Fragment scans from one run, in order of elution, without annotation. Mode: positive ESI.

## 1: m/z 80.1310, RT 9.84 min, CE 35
44.0462 [297], 60.0743 [312], 62.0884 [999], 76.9314 [61]

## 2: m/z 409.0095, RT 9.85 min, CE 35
201.0089 [38], 203.0050 [60], 219.0200 [86], 220.0212 [34], 221.0156 [186], 225.0092 [98], 243.0198 [746], 244.0211 [171], 261.0303 [999], 262.0317 [220], 266.9971 [31], 284.9971 [42], 327.0060 [151], 345.0164 [481], 363.0270 [107], 386.0334 [55]

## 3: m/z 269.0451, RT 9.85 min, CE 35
82.9976 [78], 101.0081 [162], 103.0055 [258], 104.9922 [131], 119.0188 [135], 121.0160 [146], 170.0153 [73], 181.0023 [267], 205.0020 [205], 223.0130 [999], 246.0286 [129]

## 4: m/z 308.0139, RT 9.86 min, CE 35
89.0594 [39], 101.0080 [82], 102.0087 [40], 119.0185 [73], 120.0194 [36], 159.9994 [39], 177.0093 [48], 178.0101 [190], 202.0098 [39], 218.0415 [38], 219.0197 [55], 220.0208 [230], 243.0198 [36], 244.0211 [192], 261.0303 [149], 262.0315 [999], 285.0482 [62]

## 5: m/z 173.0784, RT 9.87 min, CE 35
52.9395 [335], 86.0963 [417], 125.9237 [301], 173.0782 [999]

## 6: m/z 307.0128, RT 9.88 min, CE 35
82.9974 [41], 101.0079 [179], 119.0185 [102], 140.9878 [46], 158.9983 [117], 177.0089 [191], 182.9984 [52], 201.0089 [143], 217.0400 [41], 219.0194 [242], 225.0088 [63], 243.0194 [630], 261.0299 [999], 284.0457 [40]

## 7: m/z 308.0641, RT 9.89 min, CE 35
89.0594 [36], 101.0080 [62], 119.0185 [87], 120.0193 [35], 159.9996 [35], 177.0092 [64], 178.0101 [143], 202.0103 [46], 219.0197 [72], 220.0208 [259], 226.0101 [32], 244.0209 [140], 261.0303 [177], 262.0315 [999], 263.0278 [67], 285.0479 [65]

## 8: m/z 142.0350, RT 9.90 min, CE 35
43.0176 [753], 44.0182 [784], 44.0493 [856], 67.9109 [724], 70.0649 [825], 112.9738 [691], 121.0163 [999]

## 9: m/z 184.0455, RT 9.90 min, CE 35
43.0178 [148], 101.0553 [114], 103.0055 [740], 121.0160 [999]

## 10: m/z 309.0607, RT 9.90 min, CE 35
101.0079 [61], 103.0054 [50], 119.0184 [61], 121.0159 [54], 160.9959 [66], 179.0065 [184], 203.0063 [66], 221.0171 [251], 245.0171 [264], 262.0314 [61], 263.0277 [999], 286.0445 [68]

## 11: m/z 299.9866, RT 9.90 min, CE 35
64.9094 [300], 89.0594 [999], 98.9750 [911], 121.1098 [341], 133.0857 [523]

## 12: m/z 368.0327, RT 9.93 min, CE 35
56.8934 [52], 87.9907 [57], 101.0594 [81], 128.0544 [55], 146.1577 [51], 201.0090 [96], 203.0049 [71], 219.0196 [191], 221.0152 [260], 225.0091 [73], 243.0193 [645], 261.0300 [999], 284.0016 [56], 284.9971 [159], 327.0063 [146], 344.8822 [53], 345.0161 [322], 363.0271 [118]

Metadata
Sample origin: Homo sapiens
Acquired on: Thermo Orbitrap Fusion Lumos Tribrid
Sample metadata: method: HILIC positive; clinical group: leukemia, long-term responder to CD19 CAR T therapy; treatment: CD19 CAR T cell therapy; time: day 28 after CAR T infusion; material: bone marrow serum; outcome: Long-term responders
Project: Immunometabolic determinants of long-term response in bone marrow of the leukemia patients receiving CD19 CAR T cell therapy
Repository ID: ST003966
